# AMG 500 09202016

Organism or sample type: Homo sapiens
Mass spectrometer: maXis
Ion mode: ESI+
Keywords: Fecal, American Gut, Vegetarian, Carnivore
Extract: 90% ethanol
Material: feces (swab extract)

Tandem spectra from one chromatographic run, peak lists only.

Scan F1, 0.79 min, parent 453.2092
	89.0620; 3
	163.0289; 3
	166.9761; 4
	186.9230; 3
	187.1090; 4
	251.9216; 3
	282.0895; 3
	335.9666; 4
	347.1923; 3
	362.7021; 3
	366.9618; 3
	393.2003; 4
	393.2215; 5
	394.8276; 4
	395.2161; 3
	396.8020; 3
	422.9276; 4
	425.0137; 3
	429.3583; 3
	450.8536; 3
	451.2116; 58
	453.2079; 100

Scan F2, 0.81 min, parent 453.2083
	98.0644; 2
	135.1165; 2
	159.9664; 2
	189.0418; 3
	225.0600; 2
	243.1275; 2
	252.1185; 2
	252.8721; 2
	306.1573; 2
	332.8300; 2
	355.2176; 2
	363.1463; 3
	392.8497; 2
	393.2219; 4
	394.2074; 2
	429.3770; 3
	432.2759; 2
	450.2635; 2
	451.0767; 4
	451.1193; 6
	451.2114; 66
	453.2082; 100

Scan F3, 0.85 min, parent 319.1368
	96.0888; 4
	133.0887; 14
	140.9959; 5
	156.9864; 6
	180.1013; 8
	189.0403; 4
	191.0013; 5
	207.0511; 11
	241.0259; 8
	245.0852; 4
	254.9952; 4
	261.0373; 8
	261.1318; 10
	262.0812; 4
	268.9060; 8
	283.1778; 3
	283.7308; 8
	299.8460; 5
	317.2185; 4
	319.1367; 100

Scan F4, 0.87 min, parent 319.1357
	86.0975; 6
	112.0813; 6
	124.0788; 5
	149.0210; 5
	153.0280; 8
	204.0365; 7
	227.0809; 7
	231.1461; 5
	247.0266; 4
	249.9036; 4
	254.8905; 5
	255.0063; 8
	261.1247; 9
	266.9072; 6
	273.0260; 5
	285.8947; 3
	297.8393; 4
	301.0497; 7
	311.2895; 6
	312.9633; 5
	319.1345; 100

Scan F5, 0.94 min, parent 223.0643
	90.9461; 47
	97.9723; 93
	102.9665; 58
	113.0382; 24
	113.9604; 98
	120.9150; 100
	130.9723; 60
	131.9503; 87
	133.0799; 56
	158.1397; 58
	160.9728; 67
	177.9784; 84
	194.9330; 60
	200.9659; 40
	209.0192; 98
	212.9521; 73

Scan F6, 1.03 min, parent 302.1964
	89.0585; 24
	102.0910; 15
	113.0322; 6
	133.0849; 17
	152.9666; 9
	175.9873; 6
	177.1040; 6
	183.0884; 6
	211.9307; 9
	220.8670; 7
	241.1467; 9
	245.0476; 6
	251.8849; 8
	253.8825; 8
	254.9583; 9
	257.2250; 6
	267.9523; 6
	281.0209; 6
	283.1782; 25
	284.1733; 13
	286.0103; 6
	302.1954; 100

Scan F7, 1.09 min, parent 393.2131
	131.9702; 10
	146.9080; 9
	147.9830; 10
	149.0163; 12
	186.9352; 10
	213.9066; 10
	218.0917; 9
	226.8925; 9
	277.0930; 14
	329.1801; 44
	335.1631; 9
	343.8399; 9
	346.0027; 9
	346.1903; 9
	347.1885; 35
	348.1996; 14
	356.3940; 11
	366.2025; 10
	370.8209; 9
	391.1150; 9
	391.1898; 12
	393.2113; 100

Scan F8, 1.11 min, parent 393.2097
	144.9084; 6
	155.0096; 7
	194.0034; 6
	201.0248; 5
	210.9906; 5
	237.1554; 5
	254.8888; 6
	283.1038; 12
	303.1904; 5
	307.1386; 9
	311.1662; 6
	323.1252; 5
	327.1764; 12
	329.1753; 10
	347.1879; 18
	348.2020; 7
	357.2281; 8
	369.2133; 5
	390.8873; 5
	391.1255; 6
	391.2008; 5
	393.2106; 100

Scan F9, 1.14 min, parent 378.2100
	114.0937; 18
	127.9905; 16
	169.0260; 13
	170.9751; 11
	189.9801; 12
	201.0231; 15
	206.0394; 12
	219.0910; 24
	257.3122; 15
	269.0880; 15
	277.1019; 16
	295.1417; 18
	296.0712; 19
	333.1526; 14
	335.1743; 45
	337.1827; 34
	353.1861; 27
	355.1946; 100
	355.3668; 14
	356.1923; 40
	373.2299; 14
	376.1555; 14

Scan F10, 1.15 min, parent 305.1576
	84.9573; 6
	119.0854; 3
	121.0761; 5
	131.0674; 4
	132.9732; 4
	160.9508; 4
	166.9521; 4
	178.0058; 4
	186.0453; 5
	210.1186; 4
	245.0663; 4
	245.0947; 4
	250.9051; 3
	263.0537; 3
	263.9041; 8
	264.9046; 3
	274.8635; 4
	275.1533; 4
	281.9168; 4
	300.8802; 6
	303.1563; 12
	305.1572; 100

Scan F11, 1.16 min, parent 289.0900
	83.9744; 5
	111.1143; 9
	186.9344; 8
	204.0013; 8
	218.9774; 6
	219.8813; 8
	226.8905; 6
	231.0837; 9
	231.1313; 11
	232.9665; 3
	244.9009; 7
	259.9695; 6
	260.0504; 14
	264.9200; 9
	265.0049; 7
	265.1478; 5
	270.2257; 10
	273.0955; 7
	274.9008; 8
	275.9717; 7
	289.0887; 100

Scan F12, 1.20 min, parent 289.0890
	113.9635; 8
	116.9607; 5
	123.0761; 5
	141.0782; 6
	184.8920; 6
	186.9330; 6
	190.8734; 6
	204.9460; 11
	208.8717; 4
	218.0271; 5
	218.8681; 5
	226.9071; 11
	231.0762; 4
	237.0087; 5
	239.8694; 5
	243.9127; 4
	261.9287; 3
	269.1447; 5
	283.9255; 6
	289.0894; 100

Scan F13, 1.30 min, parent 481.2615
	84.9612; 9
	140.0374; 9
	175.9953; 10
	209.0513; 11
	238.9686; 10
	243.9490; 9
	252.8331; 7
	290.8082; 8
	312.9784; 8
	327.1836; 7
	327.2296; 14
	329.8537; 7
	341.2312; 8
	355.1966; 11
	381.8969; 6
	391.9067; 7
	395.8174; 8
	405.6849; 7
	408.0508; 7
	433.1473; 7
	475.7744; 7
	481.2655; 100

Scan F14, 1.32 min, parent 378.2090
	135.0016; 33
	148.9887; 25
	152.0395; 22
	189.0351; 19
	200.1664; 17
	212.0280; 18
	216.0352; 18
	224.9111; 19
	227.0449; 20
	236.9798; 19
	256.0397; 20
	318.0426; 26
	333.1825; 17
	334.1420; 22
	335.1608; 44
	336.1623; 37
	337.1787; 22
	353.1790; 35
	355.1933; 100
	356.1928; 47
	358.2928; 18
	375.8472; 18

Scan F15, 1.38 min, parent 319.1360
	81.0664; 12
	88.0409; 17
	88.0849; 7
	124.0424; 19
	132.9592; 7
	176.0347; 16
	177.0412; 11
	220.1350; 15
	245.1638; 13
	252.0753; 10
	253.1697; 17
	254.9902; 6
	272.8563; 8
	277.1997; 7
	281.1554; 15
	285.8946; 19
	295.8674; 22
	317.0253; 10
	317.1490; 7
	319.1395; 100

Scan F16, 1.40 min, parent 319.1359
	102.0931; 10
	156.0666; 6
	163.0210; 5
	165.1295; 5
	171.1350; 7
	194.9922; 4
	221.9129; 6
	233.8718; 7
	237.0814; 9
	248.8980; 6
	261.1256; 3
	268.0010; 6
	272.3075; 3
	272.9184; 2
	284.9156; 6
	290.0365; 8
	313.2107; 6
	317.1544; 11
	319.1342; 100

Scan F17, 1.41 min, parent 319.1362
	81.0680; 12
	84.9606; 8
	107.0843; 9
	117.0698; 6
	117.9307; 7
	128.8969; 6
	145.0492; 10
	150.9655; 7
	164.9990; 7
	185.0106; 7
	207.9732; 6
	210.9174; 8
	220.0495; 5
	227.1996; 7
	242.9564; 7
	253.9094; 13
	262.1309; 9
	273.1277; 6
	295.9027; 7
	303.1418; 10
	308.9398; 7
	319.1354; 100

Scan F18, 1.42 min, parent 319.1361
	137.0257; 43
	141.1283; 52
	149.0050; 37
	165.9830; 46
	174.8967; 40
	184.1147; 100
	187.9300; 42
	194.0220; 66
	248.8993; 52
	252.9873; 76
	255.2299; 73
	261.9242; 43
	271.1630; 55
	272.8509; 34
	283.2045; 42
	289.9122; 48
	295.8770; 58
	297.1300; 60
	302.1083; 43
	303.1315; 33
	316.8539; 36
	317.1577; 40

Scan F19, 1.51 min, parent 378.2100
	125.0064; 15
	149.0625; 13
	157.0157; 16
	161.0035; 13
	166.0062; 13
	168.0149; 16
	172.9891; 12
	179.0158; 19
	179.0496; 21
	182.0171; 18
	189.0417; 13
	205.0919; 16
	227.1958; 21
	264.0876; 20
	279.0663; 15
	325.3132; 12
	329.8181; 13
	348.8354; 13
	353.1808; 28
	355.1931; 100
	356.1985; 20
	357.1935; 14

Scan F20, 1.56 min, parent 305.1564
	81.0663; 3
	97.0827; 3
	121.1029; 3
	131.9745; 5
	138.9555; 4
	151.0032; 3
	155.0829; 3
	156.1389; 3
	181.0358; 3
	183.1824; 4
	196.7967; 3
	208.9389; 3
	213.9429; 3
	215.8999; 3
	242.8853; 4
	255.0434; 4
	263.9083; 10
	270.9198; 3
	281.9083; 3
	283.1230; 3
	303.1371; 10
	305.1564; 100

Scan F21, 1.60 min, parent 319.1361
	81.0681; 7
	127.1337; 6
	138.9587; 4
	176.1046; 8
	177.0161; 6
	188.9989; 4
	193.0526; 6
	196.9632; 6
	207.1120; 10
	209.0191; 7
	249.0650; 5
	249.8219; 7
	255.2250; 6
	273.0483; 5
	277.0974; 5
	278.0280; 5
	279.0191; 6
	295.3674; 5
	303.1410; 6
	304.1527; 8
	317.1908; 5
	319.1375; 100

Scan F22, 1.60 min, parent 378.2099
	127.0071; 12
	133.9692; 12
	143.9853; 12
	166.9852; 12
	173.9968; 12
	199.0421; 16
	213.0305; 13
	221.0261; 12
	257.1145; 18
	270.0274; 13
	281.8970; 15
	303.0508; 12
	335.1645; 35
	336.1588; 13
	337.4074; 17
	351.1633; 13
	352.1706; 19
	353.1801; 15
	354.1838; 16
	355.1913; 100
	357.2013; 23
	357.2296; 12

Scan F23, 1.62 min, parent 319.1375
	107.0516; 6
	134.0642; 6
	150.9840; 8
	156.0089; 6
	179.0579; 5
	185.9222; 5
	193.1267; 6
	203.0956; 5
	223.9993; 9
	234.9598; 7
	237.0140; 5
	252.9833; 9
	256.2291; 8
	266.9044; 5
	272.8653; 7
	285.8996; 6
	303.1455; 5
	304.1358; 5
	306.8675; 6
	313.0583; 8
	317.1530; 7
	319.1363; 100

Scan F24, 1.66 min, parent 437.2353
	107.0501; 5
	114.9702; 5
	127.1145; 4
	129.0018; 5
	149.1301; 4
	160.9691; 5
	160.9944; 6
	209.0374; 5
	239.0890; 5
	254.1015; 5
	316.8977; 7
	343.2262; 5
	347.1808; 11
	371.0636; 4
	377.8181; 4
	388.2105; 4
	392.8334; 5
	398.2469; 5
	409.8446; 5
	415.1628; 5
	435.2412; 6
	437.2371; 100

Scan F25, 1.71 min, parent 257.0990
	84.9581; 9
	102.9681; 15
	107.0697; 13
	109.0988; 8
	114.1297; 11
	117.0904; 13
	122.8502; 7
	133.0823; 13
	138.9915; 8
	160.0466; 7
	197.0807; 11
	205.0356; 5
	212.8724; 9
	214.9191; 6
	219.2060; 5
	233.0321; 11
	234.9551; 7
	237.9320; 8
	253.0518; 11
	255.1609; 10
	255.2277; 5
	257.0986; 100

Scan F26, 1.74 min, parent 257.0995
	84.0878; 19
	84.9624; 12
	85.0631; 13
	89.0613; 15
	97.0921; 16
	111.1130; 11
	151.0934; 13
	153.0290; 19
	168.0490; 9
	169.9345; 11
	173.0582; 12
	179.0428; 15
	187.1646; 14
	196.9637; 10
	204.0703; 13
	204.9402; 11
	205.0123; 14
	211.0126; 9
	216.9446; 9
	250.9423; 12
	255.2358; 21
	257.1025; 100

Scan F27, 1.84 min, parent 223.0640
	84.9582; 39
	90.0475; 39
	141.9600; 37
	159.9668; 89
	165.0588; 77
	177.9767; 33
	180.9877; 34
	182.9920; 28
	188.1223; 50
	191.9952; 33
	195.0170; 56
	195.9916; 38
	198.1365; 41
	198.9321; 29
	198.9781; 38
	200.0159; 26
	206.0143; 29
	207.0353; 39
	211.0126; 23
	214.9801; 24
	223.0612; 100

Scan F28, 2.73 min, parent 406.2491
	80.0542; 9
	87.0421; 7
	89.0590; 100
	90.0628; 4
	93.0690; 3
	102.0668; 24
	107.0706; 10
	111.0726; 8
	124.0812; 15
	131.0733; 4
	133.0848; 68
	134.0892; 5
	144.0760; 7
	146.0927; 5
	155.0968; 12
	164.1022; 6
	166.0893; 4
	175.0939; 3
	177.1109; 16
	199.1239; 4
	221.1375; 6
	403.7134; 8

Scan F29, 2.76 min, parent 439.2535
	78.1141; 3
	87.0416; 13
	89.0592; 54
	102.0648; 4
	124.0784; 4
	133.0854; 44
	134.0880; 4
	144.0768; 14
	146.0941; 5
	153.0804; 4
	155.0982; 10
	166.0894; 17
	177.1130; 25
	178.1170; 11
	188.1033; 7
	199.1220; 6
	221.1403; 4
	227.1252; 3
	239.1489; 4
	283.1805; 9
	437.1749; 3
	437.2366; 100

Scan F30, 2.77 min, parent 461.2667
	87.0421; 7
	89.0590; 100
	90.0618; 7
	102.0673; 4
	115.0712; 4
	117.0879; 4
	124.0790; 5
	131.0710; 5
	133.0851; 77
	134.0878; 5
	144.0756; 19
	155.0985; 14
	166.0914; 14
	175.0961; 7
	177.1105; 16
	188.1046; 12
	199.1224; 7
	221.1389; 15
	283.1777; 8
	437.2381; 4
	458.2369; 6
	459.2730; 6

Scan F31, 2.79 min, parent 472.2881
	80.0531; 10
	87.0423; 29
	88.0460; 4
	89.0587; 100
	90.0617; 8
	102.0670; 21
	111.0726; 5
	124.0804; 18
	131.0710; 8
	133.0852; 75
	134.0924; 8
	144.0762; 7
	146.0935; 9
	155.0985; 17
	164.1037; 4
	166.0888; 6
	175.0948; 5
	177.1111; 20
	199.1199; 3
	219.1263; 5
	221.1412; 7
	371.2278; 4

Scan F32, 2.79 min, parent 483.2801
	89.0588; 52
	95.0834; 5
	102.0670; 8
	103.0372; 3
	107.0687; 3
	124.0764; 5
	131.0702; 4
	133.0848; 52
	135.0918; 3
	144.0772; 17
	155.0994; 5
	166.0898; 20
	175.0950; 3
	177.1122; 24
	188.1064; 9
	221.1376; 6
	239.1510; 4
	243.1098; 5
	331.1741; 3
	437.2330; 3
	480.2444; 3
	481.2610; 100

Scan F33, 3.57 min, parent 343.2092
	240.2317; 18
	241.2365; 4
	343.2092; 100

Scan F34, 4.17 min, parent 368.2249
	87.0475; 5
	91.0563; 25
	95.0484; 6
	135.0258; 12
	147.1170; 12
	161.1369; 8
	171.0092; 8
	172.0225; 5
	185.0245; 7
	203.1718; 5
	246.0873; 5
	249.1796; 10
	294.9528; 5
	295.0133; 5
	306.1687; 5
	310.1448; 6
	327.1980; 45
	328.1978; 10
	345.2104; 100
	346.2084; 25
	347.2007; 7
	366.1995; 6

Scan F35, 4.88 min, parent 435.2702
	81.0672; 21
	89.0571; 15
	105.0680; 11
	119.0823; 35
	126.1277; 12
	142.0796; 13
	165.0529; 13
	182.0555; 38
	195.0618; 36
	199.1683; 34
	252.0814; 12
	266.1558; 27
	269.1111; 11
	292.2606; 11
	295.1485; 27
	323.1731; 11
	347.1844; 100
	348.1845; 21
	417.2607; 21
	418.2745; 29
	433.2635; 11
	435.2717; 82

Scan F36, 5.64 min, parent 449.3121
	81.0698; 2
	89.0593; 3
	90.0634; 2
	95.0826; 2
	123.1188; 2
	133.0867; 4
	135.0935; 2
	149.1264; 1
	177.1159; 1
	186.1243; 1
	208.1776; 2
	226.9525; 2
	227.2011; 100
	228.2038; 14
	229.2057; 1
	239.1499; 2
	253.2154; 1
	255.2332; 12
	256.2365; 3
	257.2361; 1
	446.2818; 2
	446.7819; 2

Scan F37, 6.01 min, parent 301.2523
	79.0529; 24
	81.0321; 73
	81.0688; 38
	83.0871; 18
	93.0688; 15
	95.0489; 100
	95.0822; 15
	97.0988; 14
	105.0681; 18
	107.0478; 41
	107.0840; 11
	109.0998; 19
	117.0675; 14
	119.0837; 11
	121.0594; 13
	135.0782; 9
	145.1016; 13
	147.1149; 10
	165.1275; 11
	191.1420; 11
	205.1610; 17
	301.2538; 52

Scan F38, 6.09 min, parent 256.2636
	83.0832; 5
	95.0845; 3
	97.1028; 5
	113.9896; 4
	121.1042; 4
	149.1268; 4
	163.1316; 5
	173.0974; 5
	177.1643; 4
	195.1700; 3
	199.1658; 5
	237.2246; 5
	239.1456; 3
	240.2289; 4
	256.2641; 100

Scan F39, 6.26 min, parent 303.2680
	80.0488; 25
	81.0322; 100
	81.0687; 32
	83.0844; 45
	91.0527; 15
	93.0689; 30
	95.0485; 24
	95.0847; 31
	97.0988; 24
	105.0688; 20
	107.0848; 23
	109.1002; 16
	119.0848; 24
	121.0998; 33
	123.0791; 20
	131.0838; 16
	133.1019; 23
	135.1143; 21
	145.1005; 17
	147.1150; 16
	159.1164; 17
	303.2706; 61

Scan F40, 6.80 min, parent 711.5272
	81.0686; 2
	87.0429; 1
	89.0586; 9
	95.0857; 1
	133.0853; 11
	177.1109; 4
	199.1703; 1
	227.2012; 2
	283.2639; 12
	297.2794; 100
	298.2828; 20
	299.2851; 2
	311.2958; 3
	312.2922; 2
	341.3033; 2
	538.5243; 2
	697.5303; 1
	708.4557; 1
	711.5280; 1

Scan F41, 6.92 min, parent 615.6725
	81.1055; 1
	89.0965; 1
	121.1524; 1
	133.1419; 1
	149.1934; 1
	359.3186; 1
	569.6446; 2
	612.7615; 1
	613.6929; 13
	615.6710; 100

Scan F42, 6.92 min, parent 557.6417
	81.1049; 1
	83.1195; 1
	87.0792; 1
	89.0971; 2
	95.1266; 3
	109.1474; 1
	133.1437; 1
	149.1977; 1
	175.1713; 1
	175.2253; 1
	177.1868; 1
	221.2406; 1
	287.2637; 1
	319.2666; 1
	555.0840; 1
	557.6414; 100

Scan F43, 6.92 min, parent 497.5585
	81.1034; 1
	89.0992; 1
	99.1243; 1
	117.1169; 1
	133.1424; 3
	134.1490; 1
	135.1747; 1
	143.1666; 1
	155.1963; 1
	161.2001; 1
	171.2078; 1
	177.1876; 1
	211.9738; 1
	270.3250; 1
	291.3378; 1
	302.3496; 1
	494.5648; 1
	495.5095; 1
	497.5581; 100

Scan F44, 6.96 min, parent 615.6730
	87.0817; 2
	89.0963; 13
	95.1255; 3
	117.1195; 2
	119.1347; 2
	133.1566; 5
	135.1732; 4
	146.1586; 3
	153.1606; 2
	155.1606; 2
	177.1887; 2
	205.2055; 2
	211.1892; 4
	227.9388; 2
	313.3818; 2
	359.3188; 5
	495.5711; 2
	541.6031; 2
	569.6454; 3
	612.7361; 2
	613.6924; 33
	615.6702; 100

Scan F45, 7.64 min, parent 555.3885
	89.0582; 1
	133.0895; 1
	177.1145; 1
	227.1990; 1
	535.4642; 1
	553.4056; 2
	555.3875; 100

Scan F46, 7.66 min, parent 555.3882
	89.0578; 1
	109.1007; 1
	119.0847; 1
	133.0865; 2
	145.0987; 1
	177.1112; 1
	227.2015; 1
	283.1692; 1
	312.2982; 1
	313.2991; 1
	535.4587; 2
	536.4639; 1
	553.4085; 2
	555.3872; 100

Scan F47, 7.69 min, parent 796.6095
	81.0681; 4
	87.0419; 3
	99.0809; 3
	131.0834; 3
	143.1054; 47
	171.1375; 100
	172.1402; 7
	199.1695; 65
	200.1733; 9
	227.2008; 76
	228.2005; 9
	255.2316; 77
	256.2355; 11
	257.2333; 4
	283.2636; 50
	284.2657; 10
	311.2944; 6
	339.3249; 10
	792.5483; 10
	793.5579; 11
	794.5667; 4
	796.6140; 85

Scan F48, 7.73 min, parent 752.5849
	89.0574; 8
	117.0909; 3
	133.0861; 6
	143.1057; 14
	171.1380; 91
	172.1423; 11
	199.1693; 76
	200.1722; 9
	221.1348; 4
	227.2007; 67
	228.2043; 13
	255.2321; 93
	256.2371; 17
	283.2625; 22
	311.2937; 5
	339.3275; 54
	340.3304; 13
	341.3313; 5
	455.4253; 3
	748.5324; 7
	749.5321; 8
	752.5877; 100

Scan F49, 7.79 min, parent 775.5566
	87.0426; 1
	89.0588; 1
	133.0835; 1
	143.1068; 1
	184.0733; 1
	225.1856; 1
	227.2002; 2
	311.2961; 1
	339.3270; 5
	340.3298; 6
	341.3284; 1
	463.2451; 1
	771.6021; 1
	772.6083; 1
	773.5400; 25
	775.5558; 100

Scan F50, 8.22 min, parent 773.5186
	95.0845; 1
	117.0901; 3
	124.0834; 1
	133.0889; 3
	137.1073; 1
	157.1240; 1
	165.0895; 1
	171.1404; 7
	175.1323; 2
	199.1697; 4
	227.2015; 59
	228.2048; 1
	255.2327; 5
	283.2622; 11
	284.2669; 2
	309.2730; 2
	311.2968; 7
	312.3008; 2
	769.5443; 2
	770.5870; 2
	771.5230; 9
	773.5179; 100

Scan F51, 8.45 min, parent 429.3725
	95.0839; 5
	111.1160; 5
	135.0794; 4
	137.0963; 8
	145.1001; 4
	149.0988; 8
	151.0745; 3
	159.1155; 6
	162.0658; 5
	163.1104; 20
	165.0907; 97
	166.0918; 10
	175.1114; 7
	176.0793; 3
	177.0902; 10
	179.1075; 4
	191.1068; 9
	205.1204; 7
	233.1513; 6
	359.2928; 3
	373.3069; 4
	429.3749; 100

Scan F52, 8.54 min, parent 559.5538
	85.1157; 1
	95.0997; 1
	171.1671; 28
	173.1762; 1
	199.2038; 14
	227.2396; 100
	228.2436; 10
	229.2424; 2
	255.2769; 11
	256.2798; 2
	283.3119; 26
	284.3143; 4

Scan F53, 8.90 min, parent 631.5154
	171.1391; 1
	199.1686; 15
	227.2007; 100
	228.2045; 15
	255.2322; 96
	256.2351; 15
	257.2376; 2
	283.2631; 14
	284.2653; 2

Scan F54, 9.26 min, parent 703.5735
	95.0853; 1
	199.1707; 1
	227.2005; 100
	228.2042; 16
	255.2323; 68
	256.2359; 13
	257.2394; 1
	283.2635; 90
	284.2669; 16
	285.2714; 2
	311.2956; 2

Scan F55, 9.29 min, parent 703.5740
	85.1017; 2
	199.1703; 14
	227.2011; 100
	228.2057; 14
	229.2097; 1
	255.2322; 44
	256.2346; 6
	283.2638; 90
	284.2669; 16
	285.2740; 2
	311.2959; 10
	312.2993; 3

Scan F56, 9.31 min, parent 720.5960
	89.0588; 7
	117.0885; 7
	122.8903; 3
	134.0734; 4
	188.1083; 4
	199.1710; 17
	200.1726; 5
	227.2006; 100
	228.2053; 6
	255.2313; 33
	256.2379; 10
	283.2625; 93
	284.2658; 14
	307.2567; 7
	311.2914; 23
	312.2994; 9
	371.2357; 4
	388.3215; 3
	529.3586; 3
	717.4797; 7
	718.4677; 4
	720.5966; 32

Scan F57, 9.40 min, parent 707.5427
	102.1219; 1
	115.0720; 1
	227.1985; 3
	228.2115; 2
	234.2258; 1
	255.2319; 1
	272.1577; 1
	283.2657; 3
	284.2704; 3
	318.3139; 1
	323.1552; 1
	329.9657; 1
	399.2220; 1
	425.4037; 1
	490.6950; 1
	687.6873; 1
	703.4855; 1
	704.5255; 1
	704.5968; 2
	705.4460; 1
	705.6086; 3
	707.5403; 100

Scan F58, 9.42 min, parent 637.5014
	89.0582; 1
	98.9845; 2
	99.0786; 1
	136.0601; 1
	137.1306; 1
	221.1411; 2
	227.1929; 1
	241.1885; 1
	255.2310; 2
	256.2336; 2
	266.1672; 1
	266.2469; 1
	284.2617; 2
	311.2891; 2
	312.2961; 3
	357.2870; 2
	528.0678; 3
	572.8654; 2
	622.8303; 1
	634.4152; 1
	635.4948; 2
	637.5019; 100

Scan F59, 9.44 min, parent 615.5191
	81.0706; 2
	97.0977; 2
	109.1008; 3
	174.9902; 2
	227.0996; 2
	227.1343; 2
	227.2015; 100
	228.2052; 8
	255.2336; 62
	256.2388; 4
	257.2719; 2
	281.1045; 2
	283.2650; 82
	284.2706; 18
	311.2974; 5
	348.3751; 2
	415.3376; 2
	458.4669; 2
	612.5071; 2
	612.5911; 2
	613.3311; 8
	613.4368; 3

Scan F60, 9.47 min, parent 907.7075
	84.0889; 2
	87.0439; 3
	89.0620; 3
	123.1146; 2
	134.0878; 2
	155.8244; 2
	159.1130; 2
	227.1584; 2
	227.1999; 85
	228.2040; 11
	255.2324; 56
	256.2355; 8
	257.2401; 2
	271.2349; 2
	283.2631; 70
	284.2676; 11
	311.2928; 100
	312.2991; 21
	313.2957; 6
	387.3290; 2
	403.3138; 2
	443.3657; 2
